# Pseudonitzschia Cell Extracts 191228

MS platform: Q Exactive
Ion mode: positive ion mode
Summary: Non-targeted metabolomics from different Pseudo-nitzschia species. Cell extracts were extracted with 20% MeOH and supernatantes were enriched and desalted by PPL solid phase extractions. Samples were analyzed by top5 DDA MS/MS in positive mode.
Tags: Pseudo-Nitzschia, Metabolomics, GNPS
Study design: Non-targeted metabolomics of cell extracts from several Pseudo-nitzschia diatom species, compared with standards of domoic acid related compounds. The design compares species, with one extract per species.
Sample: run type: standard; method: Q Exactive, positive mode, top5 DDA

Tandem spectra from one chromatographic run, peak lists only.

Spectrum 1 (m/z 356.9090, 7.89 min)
90.9771 999
220.9344 945
288.9215 422
287.8857 26
158.9642 22

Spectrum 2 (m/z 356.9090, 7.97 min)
90.9771 999
220.9344 847
288.9217 403
308.1422 24

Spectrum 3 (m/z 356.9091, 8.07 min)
90.9771 999
220.9345 830
288.9218 412
287.8853 20

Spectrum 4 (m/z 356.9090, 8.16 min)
90.9771 999
220.9344 777
288.9216 335

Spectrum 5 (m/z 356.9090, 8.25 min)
90.9771 999
220.9344 876
288.9216 362

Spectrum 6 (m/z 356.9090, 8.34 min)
90.9771 999
220.9343 882
288.9214 390
287.8860 21

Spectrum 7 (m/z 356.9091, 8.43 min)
90.9771 999
220.9344 861
288.9216 382
89.0601 24

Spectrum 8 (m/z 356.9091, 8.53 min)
90.9771 999
220.9344 801
288.9218 391
308.1206 23

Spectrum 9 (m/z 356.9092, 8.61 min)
90.9771 999
220.9344 845
288.9217 407
287.8848 26

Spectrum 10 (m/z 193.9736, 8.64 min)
135.0441 999
130.0167 697
111.9684 510
170.9729 483
170.9575 471
152.9476 375
141.9700 351
129.9785 167
82.9336 139
148.0267 128
112.0061 87
142.9781 70
111.0421 66
128.0223 60

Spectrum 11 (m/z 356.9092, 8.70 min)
90.9771 999
220.9344 838
288.9218 364

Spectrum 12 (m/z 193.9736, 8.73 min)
135.0440 999
130.0166 577
170.9581 510
170.9735 447
111.9689 435
141.9701 324
152.9476 293
129.9794 184
148.0284 123
142.9785 109
82.9345 103
147.9570 87
107.0500 84
102.0224 82
95.9526 76
88.9414 59

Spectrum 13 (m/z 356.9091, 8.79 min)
90.9771 999
220.9343 856
288.9216 375
287.8848 22

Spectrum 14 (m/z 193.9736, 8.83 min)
135.0441 999
170.9577 528
130.0167 506
170.9731 496
111.9686 415
141.9702 324
152.9474 298
129.9791 163
82.9337 148
193.9743 107
112.0062 96
129.0203 90
148.0276 87
142.9778 85
102.0225 78
147.9565 69
147.9667 65

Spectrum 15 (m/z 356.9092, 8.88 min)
90.9771 999
220.9345 768
288.9217 366
287.8850 28
158.9638 25

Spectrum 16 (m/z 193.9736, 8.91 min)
135.0442 999
130.0169 727
111.9686 493
170.9731 482
170.9577 402
152.9468 376
141.9704 291
142.9783 192
129.9789 183
82.9338 121
148.0273 86
118.9543 79
149.0602 72
153.0316 68
107.0500 68
112.0062 64
153.0538 63
81.0292 55

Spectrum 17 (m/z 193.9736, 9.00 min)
135.0441 999
170.9574 556
130.0166 529
111.9686 423
170.9729 415
152.9472 290
141.9702 203
129.9787 143
142.9781 131
148.0270 101
193.9727 95
102.0220 93
112.0066 76
105.0900 70
107.0010 69
107.0490 66

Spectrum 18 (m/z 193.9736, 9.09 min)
135.0440 999
130.0169 880
152.9471 483
111.9688 454
170.9575 450
170.9729 316
141.9699 310
129.9787 254
142.9783 204
102.0225 113
82.9336 103
153.0645 91
131.1657 80
185.8822 76
87.8677 71

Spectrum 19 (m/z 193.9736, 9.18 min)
135.0441 999
130.0166 659
170.9576 504
111.9683 376
170.9733 277
141.9701 272
152.9472 267
129.9787 213
142.9779 169
125.9642 117
112.0060 93
107.0494 89
176.1065 89
148.0276 88
176.0691 85
102.0321 74

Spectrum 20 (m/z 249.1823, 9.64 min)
249.1821 999
84.9601 277
143.9967 189
125.9863 79
102.9706 34
167.0124 31
77.0399 19
165.0911 18
183.0919 17

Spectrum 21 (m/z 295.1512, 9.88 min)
295.1513 999
90.9771 555
158.9640 221
226.9518 62
239.0888 34
277.2162 19
221.1167 15

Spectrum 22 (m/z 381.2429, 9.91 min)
381.2437 999
145.0426 155
129.0479 126
363.3189 62
365.2996 32
131.0275 30
363.2326 24
308.1213 23
347.2868 19
308.1535 19
113.0173 12
280.8382 11
209.2228 9
77.0311 7

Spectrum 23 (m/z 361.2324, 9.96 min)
361.2327 999
320.2557 368
302.2176 45
104.9682 18
122.9784 13
90.9770 12

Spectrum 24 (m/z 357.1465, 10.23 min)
357.1475 999
90.9772 668
220.9342 507
297.1671 244
288.9226 168
327.1785 141
296.2965 138
89.0603 72
95.0863 55

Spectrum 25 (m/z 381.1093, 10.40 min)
145.0427 999
129.0479 784
363.3186 484
365.2985 276
347.2878 196
131.0270 159
113.0166 118
308.1554 104
77.0397 64
147.0219 61
308.1238 60
345.2769 59
283.1160 53
186.2309 50
274.9492 48
107.0085 46
156.9519 40

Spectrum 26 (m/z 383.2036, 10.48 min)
383.2011 999
327.1404 69
308.1611 54
267.1193 51
342.2028 46
308.1303 43
240.1279 40
333.0719 35
77.0338 34
167.8651 33
79.9342 29

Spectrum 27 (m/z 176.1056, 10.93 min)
135.0790 999
176.1057 450
134.0712 441
94.0529 123
82.0531 94
95.0608 48
153.0895 47
93.0452 44
108.0684 42
136.0743 35
109.0399 28
161.0820 23

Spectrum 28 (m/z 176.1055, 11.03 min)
135.0789 999
176.1055 463
134.0712 436
94.0529 121
82.0530 98
153.0894 55
95.0607 48
108.0684 44
93.0451 43
136.0742 32
109.0398 27
161.0820 23

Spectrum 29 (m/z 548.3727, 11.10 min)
297.1482 999
163.1116 298
353.2103 247
213.0910 225
241.0851 159
269.1529 85
119.0493 82
175.1114 82
191.1063 60
89.0604 43
107.0494 39
422.3746 36
133.0862 25
263.0408 22

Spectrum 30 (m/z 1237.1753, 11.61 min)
167.0553 999
91.0578 938
239.0947 458
149.0448 364
225.0426 247
299.0606 198
418.9947 170
114.0735 147
534.9674 145
460.9491 135
240.0948 132
221.0847 125
344.9764 110
535.9682 109
168.0554 103
595.9373 99
478.9606 94
419.9939 91

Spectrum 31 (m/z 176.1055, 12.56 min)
135.0789 999
134.0712 465
176.1055 440
94.0529 135
82.0530 97
108.0684 51
153.0894 50
95.0607 47
93.0451 45
109.0398 30
161.0819 25

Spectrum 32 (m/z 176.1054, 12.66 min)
135.0789 999
134.0712 453
176.1055 446
94.0529 127
82.0530 84
153.0894 52
95.0607 49
108.0684 44
93.0451 41
109.0398 27
161.0820 22
136.0741 20

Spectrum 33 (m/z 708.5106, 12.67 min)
495.2655 999
607.3908 555
439.2031 537
551.3284 510
663.4533 423
383.1403 280
327.0775 105
89.0602 26

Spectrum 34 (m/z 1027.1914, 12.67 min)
167.0553 999
91.0578 877
239.0947 528
149.0447 297
225.0430 252
299.0604 247
240.0951 168
344.9770 154
221.0843 147
418.9937 130
345.9771 116
460.9498 106
114.0736 103
300.0609 102
535.9705 101
743.9705 100
729.9169 98
534.9711 90

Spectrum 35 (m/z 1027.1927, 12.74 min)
91.0578 999
167.0553 929
239.0947 690
149.0448 430
299.0612 292
225.0425 242
418.9930 181
240.0953 172
221.0842 153
344.9760 153
168.0562 139
114.0736 130
595.9385 126
729.9168 119
460.9511 109
743.9702 104
285.0097 90
300.0613 90

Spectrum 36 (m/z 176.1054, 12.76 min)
135.0789 999
176.1055 440
134.0712 439
94.0529 126
82.0530 83
153.0894 52
108.0685 44
95.0607 44
93.0451 43
109.0398 27
136.0741 21
161.0819 21

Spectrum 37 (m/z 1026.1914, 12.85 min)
167.0554 999
91.0578 961
239.0948 762
149.0447 466
299.0614 314
225.0425 271
344.9770 204
221.0847 201
728.9201 190
418.9962 190
460.9491 160
359.0294 149
534.9665 147
594.9344 146
285.0095 144
478.9603 112
114.0736 103
742.9684 102

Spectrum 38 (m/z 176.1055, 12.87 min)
135.0789 999
176.1055 456
134.0712 417
94.0529 114
82.0530 72
153.0894 54
108.0684 40
93.0451 39
95.0607 38
136.0742 28
109.0398 26

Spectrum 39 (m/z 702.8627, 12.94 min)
226.9514 999
158.9641 528
90.9771 404
362.9263 172
294.9388 77
430.9146 48

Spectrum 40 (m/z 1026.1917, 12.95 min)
167.0553 999
91.0578 966
239.0948 697
149.0448 411
299.0611 280
418.9955 251
225.0429 245
221.0844 216
344.9756 202
594.9390 179
728.9257 154
534.9678 128
359.0287 124
742.9742 124
285.0085 122
460.9506 111
114.0735 100
608.9861 95

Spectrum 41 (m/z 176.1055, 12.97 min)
135.0789 999
134.0712 440
176.1055 418
94.0529 126
82.0530 68
153.0894 48
108.0684 46
93.0451 43
95.0607 38
109.0398 29
136.0742 27

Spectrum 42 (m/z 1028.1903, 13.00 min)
91.0578 999
167.0555 894
239.0946 564
149.0448 373
299.0612 249
225.0422 174
221.0839 122
114.0736 117
168.0562 114
344.9746 99
240.0948 99
730.9128 96
418.9987 87
190.0718 87
301.0580 85
610.9810 83
359.0263 75
818.9905 74

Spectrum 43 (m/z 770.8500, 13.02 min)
226.9511 999
158.9639 486
90.9770 349
362.9258 233
430.9132 107
294.9384 52

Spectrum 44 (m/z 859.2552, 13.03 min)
226.9514 999
90.9772 784
158.9640 519
288.9208 315
220.9350 157
304.8929 139
543.4993 84
335.7253 75
400.7628 74
312.3712 73
720.6229 71
431.4835 69
89.9214 68
96.0207 58
75.9833 55

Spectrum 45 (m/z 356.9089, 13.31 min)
90.9771 999
220.9344 867
288.9217 358
287.8851 182
305.8951 21

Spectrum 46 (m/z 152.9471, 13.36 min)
111.9686 999
129.9791 377
89.0024 293
88.9530 171
130.0167 127
98.0075 95
100.0150 78
102.0222 72
112.0181 62
88.0048 51
117.9596 49
140.9757 41
125.0821 40
135.9704 38
107.0012 37
107.0858 35
88.0237 34
106.9631 30

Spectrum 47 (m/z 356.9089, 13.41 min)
90.9771 999
220.9343 854
288.9215 380
287.8851 179
308.0478 21
305.8946 20

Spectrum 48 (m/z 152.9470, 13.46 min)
111.9687 999
129.9790 356
88.9529 227
89.0025 221
130.0164 103
102.0223 54
98.0074 48
125.0598 39
107.0860 37
111.0442 37
125.0703 36
111.0669 33
135.9702 33
88.0048 32
90.9480 31
117.9596 30
111.0559 30
93.0705 30

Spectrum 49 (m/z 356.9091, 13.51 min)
90.9771 999
220.9344 823
288.9217 366
287.8850 140
308.0223 20

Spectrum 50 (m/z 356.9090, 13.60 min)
90.9771 999
220.9344 826
288.9217 341
287.8853 106
305.8969 32

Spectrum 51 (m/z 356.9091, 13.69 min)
90.9771 999
220.9344 837
288.9218 353
287.8846 118

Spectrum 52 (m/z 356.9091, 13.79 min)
90.9771 999
220.9343 817
288.9219 342
287.8846 71
315.8851 27
308.0225 24
308.0548 23

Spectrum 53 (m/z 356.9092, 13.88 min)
90.9771 999
220.9344 830
288.9217 368
287.8852 81
307.9429 25

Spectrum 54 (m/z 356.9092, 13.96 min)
90.9771 999
220.9344 875
288.9218 355
287.8856 59

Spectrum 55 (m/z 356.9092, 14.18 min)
90.9771 999
220.9344 814
288.9217 395
287.8859 79
308.0386 27

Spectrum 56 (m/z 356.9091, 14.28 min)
90.9771 999
220.9345 822
288.9215 336
287.8866 64

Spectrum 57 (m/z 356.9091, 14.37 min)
90.9771 999
220.9344 799
288.9219 363
287.8851 49
308.0439 22

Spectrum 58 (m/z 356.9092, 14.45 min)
90.9771 999
220.9344 814
288.9217 369
287.8849 61

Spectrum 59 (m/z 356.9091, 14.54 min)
90.9771 999
220.9344 796
288.9217 333
287.8849 59

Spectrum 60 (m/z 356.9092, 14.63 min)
90.9772 999
220.9346 868
288.9220 370
287.8846 51
